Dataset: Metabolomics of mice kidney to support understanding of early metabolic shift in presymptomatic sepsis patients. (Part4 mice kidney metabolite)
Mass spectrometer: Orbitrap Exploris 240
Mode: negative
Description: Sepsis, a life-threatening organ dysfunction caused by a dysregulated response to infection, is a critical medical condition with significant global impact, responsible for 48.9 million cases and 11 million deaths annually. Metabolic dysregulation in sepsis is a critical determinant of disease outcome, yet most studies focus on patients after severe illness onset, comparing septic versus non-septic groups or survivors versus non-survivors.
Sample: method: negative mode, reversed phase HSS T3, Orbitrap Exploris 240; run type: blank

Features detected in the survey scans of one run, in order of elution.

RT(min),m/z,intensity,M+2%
6.82,281.863,3.0e4,-
6.84,236.979,7.1e4,-
6.84,195.874,5.3e4,-
6.84,331.036,5.0e4,-
6.84,269.838,3.7e4,-
6.84,356.984,2.9e4,-
6.86,339.888,7.8e4,-
6.86,357.948,7.7e4,-
6.86,311.942,7.4e4,-
6.86,304.909,3.6e4,-
6.86,302.912,3.2e4,-
6.86,180.879,3.0e4,-
6.86,339.807,2.8e4,-
6.87,191.932,2.3e4,-
6.88,256.867,4.7e4,-
6.88,195.904,3.5e4,-
6.88,524.775,3.4e4,-
6.88,164.927,2.3e4,-
6.90,149.887,9.9e4,-
6.90,204.897,2.6e4,-
6.90,130.984,2.5e4,-
6.91,289.141,9.0e4,-
6.91,243.135,5.2e4,-
6.91,161.894,3.7e4,-
6.91,184.878,2.3e4,-
6.92,131.071,2.6e4,-
6.92,261.900,2.5e4,-
6.93,288.936,2.4e4,-
6.93,394.904,2.4e4,-
6.93,160.935,2.4e4,-
6.94,132.923,2.8e4,-
6.94,117.913,2.3e4,-
6.95,126.874,5.1e4,-
6.95,158.939,2.6e4,-
6.95,273.827,2.3e4,-
6.96,556.719,4.4e4,-
6.96,622.707,3.6e4,-
6.96,657.717,2.3e4,-
6.97,478.777,4.5e4,-
6.97,155.866,2.3e4,-
6.99,235.858,1.0e5,-
6.99,223.901,7.4e4,-
6.99,554.720,4.8e4,-
6.99,324.835,2.8e4,-
6.99,133.904,2.3e4,-
7.00,199.043,5.4e4,-
7.00,227.796,3.1e4,-
7.00,155.897,2.8e4,-
7.00,556.764,2.8e4,-
7.00,266.919,2.3e4,-
7.01,180.989,7.7e4,-
7.01,171.066,4.4e4,-
7.01,274.960,3.2e4,-
7.01,525.772,2.5e4,-
7.02,312.851,3.1e4,-
7.02,143.865,2.6e4,-
7.03,128.871,3.2e4,-
7.03,137.024,2.3e4,-
7.03,676.797,2.3e4,-
7.04,191.860,8.3e4,-
7.04,222.902,2.9e4,-
7.04,266.896,2.8e4,-
7.05,334.036,5.1e4,-
7.05,186.853,4.2e4,-
7.05,586.818,2.6e4,-
7.05,330.827,2.4e4,-
7.06,182.989,7.2e4,-
7.06,325.833,3.4e4,-
7.06,157.087,3.4e4,-
7.06,302.874,2.8e4,-
7.06,178.904,2.7e4,-
7.06,190.934,2.7e4,-
7.06,670.780,2.5e4,-
7.06,657.716,2.3e4,-
7.08,193.857,8.2e4,-
7.08,328.828,6.7e4,-
7.08,285.080,5.8e4,-
7.08,232.840,3.7e4,-
7.08,327.831,3.3e4,-
7.08,251.938,2.9e4,-
7.08,191.932,2.6e4,-
7.08,251.852,2.5e4,-
7.08,258.864,2.3e4,-
7.09,223.901,7.8e4,-
7.09,155.866,2.7e4,-
7.10,530.792,2.6e4,-
7.11,261.134,7.6e4,-
7.11,604.793,2.7e4,-
7.11,679.705,2.7e4,-
7.11,199.887,2.7e4,-
7.11,235.827,2.7e4,-
7.11,305.860,2.6e4,-
7.11,480.811,2.5e4,-
7.12,182.897,1.1e5,-
7.12,310.857,4.7e4,-
7.12,143.865,2.8e4,-
7.12,247.877,2.7e4,-
7.12,342.854,2.6e4,-
7.12,204.974,2.4e4,-
7.12,132.923,2.4e4,-
7.13,245.887,6.6e4,-
7.13,220.896,3.2e4,-
7.13,257.906,2.8e4,-
7.14,324.881,2.9e4,-
7.14,216.883,2.7e4,-
7.14,458.862,2.4e4,-
7.15,205.883,3.9e4,-
7.15,511.818,2.6e4,-
7.16,180.879,3.7e4,-
7.16,505.801,3.0e4,-
7.17,390.874,3.1e4,-
7.17,136.984,2.6e4,-
7.19,239.093,1.0e5,-
7.19,419.992,4.0e4,-
7.19,259.872,3.2e4,-
7.19,160.893,2.6e4,-
7.19,476.831,2.5e4,-
7.20,175.961,3.1e4,-
7.20,430.021,3.1e4,-
7.20,215.922,2.6e4,-
7.20,203.074,2.5e4,-
7.20,262.858,2.3e4,-
7.20,228.897,2.3e4,-
7.20,207.968,2.3e4,-
7.21,219.951,5.7e4,-
7.21,519.779,3.0e4,-
7.22,321.872,2.9e4,-
7.22,261.900,2.5e4,-
7.22,330.827,2.4e4,-
7.22,90.028,2.4e4,-
7.23,223.902,8.0e4,-
7.23,292.869,3.6e4,-
7.23,367.907,3.3e4,-
7.23,136.906,3.0e4,-
7.23,156.895,2.6e4,-
7.24,183.005,9.0e4,-
7.24,211.098,6.1e4,-
7.24,249.032,4.4e4,-
7.24,536.805,3.0e4,-
7.24,624.707,2.6e4,-
7.24,507.876,2.5e4,-
7.25,205.014,2.8e4,-
7.26,297.939,7.2e4,-
7.26,343.941,5.8e4,-
7.26,353.970,5.2e4,-
7.26,293.900,4.8e4,-
7.26,367.922,3.3e4,-
7.28,307.968,9.7e4,-
7.28,265.974,5.5e4,-
7.28,494.878,5.0e4,-
7.28,299.096,5.0e4,-
7.28,326.954,4.3e4,-
7.28,255.945,3.7e4,-
7.28,154.974,3.5e4,-
7.28,185.082,3.2e4,-
7.28,414.851,2.5e4,-
7.28,99.962,2.4e4,-
7.28,100.953,2.3e4,-
7.29,209.079,1.0e5,-
7.29,270.020,1.0e5,-
7.29,365.904,9.7e4,-
7.29,332.020,8.7e4,-
7.29,375.932,8.3e4,-
7.29,407.943,8.1e4,-
7.29,337.961,7.1e4,-
7.29,311.002,7.1e4,-
7.29,125.097,7.0e4,-
7.29,224.027,6.9e4,-
7.29,323.961,6.8e4,-
7.29,321.991,4.4e4,-
7.29,383.963,4.0e4,-
7.29,403.954,3.2e4,-
7.29,611.718,2.9e4,-
7.29,305.870,2.6e4,-
7.29,260.902,2.3e4,-
7.30,155.071,4.7e4,-
7.30,277.908,3.7e4,-
7.30,187.904,2.3e4,-
7.31,102.957,4.5e4,-
7.31,474.781,2.4e4,-
7.32,327.994,9.1e4,-
7.32,340.019,5.7e4,-
7.32,152.978,5.0e4,-
7.32,352.002,3.8e4,-
7.32,318.798,2.5e4,-
7.33,362.030,7.7e4,-
7.33,384.861,6.8e4,-
7.33,462.805,5.1e4,-
7.33,286.052,4.2e4,-
7.33,327.831,2.7e4,-
7.33,263.866,2.5e4,-
7.34,160.935,2.8e4,-
7.34,395.893,2.7e4,-
7.34,212.921,2.3e4,-
7.35,318.872,2.9e4,-
7.36,214.145,8.4e4,-
7.37,430.165,4.1e4,-
7.37,666.841,2.6e4,-
7.37,204.017,2.6e4,-
7.37,178.904,2.2e4,-
7.39,253.192,1.1e5,-
7.39,357.196,5.6e4,-
7.40,383.965,8.7e4,-
7.40,524.871,4.8e4,-
7.40,511.818,2.8e4,-
7.41,287.198,9.8e4,-
7.41,453.949,9.4e4,-
7.41,388.910,7.2e4,-
7.41,224.027,6.3e4,-
7.41,576.863,2.9e4,-
7.42,193.951,2.4e4,-
7.42,205.883,2.2e4,-
7.43,386.860,3.5e4,-
7.44,101.981,3.8e4,-
7.44,227.796,3.3e4,-
7.46,223.901,7.4e4,-
7.46,754.739,2.3e4,-
7.47,525.772,2.6e4,-
7.47,162.934,2.3e4,-
7.48,197.963,9.5e4,-
7.48,190.934,3.5e4,-
7.48,660.824,3.1e4,-
7.48,611.717,2.8e4,-
7.48,294.880,2.4e4,-
7.48,155.866,2.3e4,-
7.50,312.851,2.5e4,-
7.51,180.879,2.9e4,-
7.51,318.872,2.9e4,-
7.51,530.792,2.4e4,-
7.52,619.766,2.4e4,-
7.53,100.929,3.0e4,-
7.53,379.920,2.2e4,-
7.54,622.761,3.9e4,-
7.54,126.874,2.4e4,-
7.55,185.118,4.3e4,-
7.56,525.771,2.4e4,-
7.56,488.779,2.4e4,-
7.57,657.749,2.9e4,-
7.57,223.951,2.7e4,-
7.57,690.749,2.7e4,-
7.57,445.832,2.5e4,-
7.58,152.035,8.5e4,-
7.58,403.953,4.5e4,-
7.58,391.945,3.8e4,-
7.58,591.762,3.0e4,-
7.58,622.707,3.0e4,-
7.60,201.957,3.4e4,-
7.61,489.826,2.6e4,-
7.61,117.913,2.4e4,-
7.61,418.846,2.3e4,-
7.62,271.893,3.3e4,-
7.62,650.868,2.7e4,-
7.63,266.919,4.3e4,-
7.64,389.948,8.3e4,-
7.64,221.082,3.9e4,-
7.64,679.704,3.0e4,-
7.64,357.922,2.6e4,-
7.64,210.884,2.5e4,-
7.64,161.894,2.4e4,-
7.65,544.819,3.6e4,-
7.65,216.870,2.6e4,-
7.65,141.936,2.5e4,-
7.66,217.953,3.5e4,-
7.66,157.968,3.1e4,-
7.66,162.934,2.8e4,-
7.66,749.691,2.6e4,-
7.66,186.934,2.4e4,-
7.67,431.229,7.7e4,-
7.68,202.929,3.8e4,-
7.68,313.837,3.3e4,-
7.68,83.952,2.9e4,-
7.68,173.955,2.6e4,-
7.70,298.857,4.9e4,-
7.70,297.864,4.2e4,-
7.70,117.929,3.5e4,-
7.70,673.742,3.0e4,-
7.70,500.784,2.9e4,-
7.70,155.866,2.9e4,-
7.70,237.824,2.6e4,-
7.71,198.932,7.2e4,-
7.71,185.911,3.8e4,-
7.71,212.921,3.2e4,-
7.72,371.104,1.0e5,-
7.72,199.134,9.6e4,-
7.72,209.923,4.7e4,-
7.72,102.938,3.7e4,-
7.72,392.907,3.6e4,-
7.72,157.863,3.0e4,-
7.72,488.779,3.0e4,-
7.72,290.890,3.0e4,-
7.72,402.894,2.6e4,-
7.72,344.864,2.6e4,-
7.72,310.842,2.4e4,-
7.72,390.873,2.4e4,-
7.72,266.896,2.3e4,-
7.73,281.027,1.1e5,-
7.73,411.979,9.3e4,-
7.73,481.962,9.1e4,-
7.73,362.941,6.8e4,-
7.73,457.982,6.1e4,-
7.73,423.075,5.7e4,-
7.73,397.980,4.6e4,-
7.73,110.976,3.8e4,-
7.73,292.869,3.5e4,-
7.73,446.161,3.4e4,-
7.73,669.749,2.7e4,-
7.73,474.781,2.6e4,-
7.73,235.934,2.5e4,-
7.73,129.940,2.4e4,-
7.73,221.954,2.4e4,-
7.74,294.953,6.0e4,-
7.74,93.909,4.7e4,-
7.74,221.842,2.6e4,-
7.74,793.690,2.5e4,-
7.74,350.858,2.4e4,-
7.75,316.875,6.9e4,-
7.75,451.808,2.7e4,-
7.75,124.891,2.7e4,-
7.75,227.901,2.7e4,-
7.76,530.867,6.4e4,-
7.76,175.961,3.8e4,-
7.76,205.883,3.7e4,-
7.76,191.932,3.4e4,-
7.76,327.164,3.3e4,-
7.76,312.850,2.9e4,-
7.76,248.922,2.9e4,-
7.76,536.805,2.9e4,-
7.76,402.867,2.4e4,-
7.77,688.752,4.2e4,-
7.77,159.947,4.1e4,-
7.77,218.817,3.1e4,-
7.77,297.925,2.8e4,-
7.78,533.774,7.5e4,-
7.78,451.949,5.4e4,-
7.78,598.854,4.9e4,-
7.78,588.898,3.7e4,-
7.78,191.946,2.8e4,-
7.78,666.841,2.7e4,-
7.78,189.858,2.3e4,-
7.79,231.939,2.4e4,-
7.81,129.976,1.0e5,-
7.81,676.797,5.0e4,-
7.81,511.827,3.9e4,-
7.81,482.811,2.6e4,-
7.82,128.950,3.9e4,-
7.82,500.784,3.8e4,-
7.82,343.893,3.4e4,-
7.82,350.858,3.4e4,-
7.82,203.074,3.3e4,-
7.82,288.937,3.0e4,-
7.82,480.811,2.7e4,-
7.82,262.858,2.7e4,-
7.82,212.882,2.6e4,-
7.83,594.217,1.1e5,-
7.83,441.940,1.1e5,-
7.83,417.961,1.0e5,-
7.83,394.964,9.7e4,-
7.83,484.915,8.3e4,-
7.83,223.028,7.6e4,-
7.83,449.974,4.9e4,-
7.83,686.752,4.7e4,-
7.83,334.907,4.3e4,-
7.83,622.248,3.8e4,-
7.83,464.879,3.7e4,-
7.83,176.949,3.7e4,-
7.83,657.750,3.6e4,-
7.83,280.869,2.3e4,-
7.84,384.935,9.0e4,-
7.84,678.796,3.0e4,-
7.84,679.705,2.8e4,-
7.85,144.910,3.3e4,-
7.85,312.172,3.1e4,-
7.85,126.905,3.1e4,-
7.85,660.708,2.3e4,-
7.86,147.947,1.1e5,-
7.86,222.841,9.8e4,-
7.86,724.702,5.3e4,-
7.86,171.932,4.2e4,-
7.86,202.867,3.0e4,-
7.86,396.877,2.7e4,-
7.86,217.872,2.6e4,-
7.87,158.901,8.9e4,-
7.87,673.742,4.1e4,-
7.87,670.780,2.9e4,-
7.88,330.899,3.5e4,-
7.88,778.710,3.1e4,-
7.89,476.776,1.0e5,-
7.89,235.934,3.3e4,-
7.89,297.925,2.6e4,-
7.89,793.690,2.6e4,-
7.89,188.888,2.3e4,-
7.90,620.764,8.4e4,-
7.90,449.951,5.8e4,-
7.90,544.818,3.7e4,-
7.90,265.148,3.4e4,-
7.90,302.874,3.1e4,-
7.90,418.846,2.7e4,-
7.90,386.860,2.4e4,-
7.91,459.980,8.3e4,-
7.91,520.910,4.8e4,-
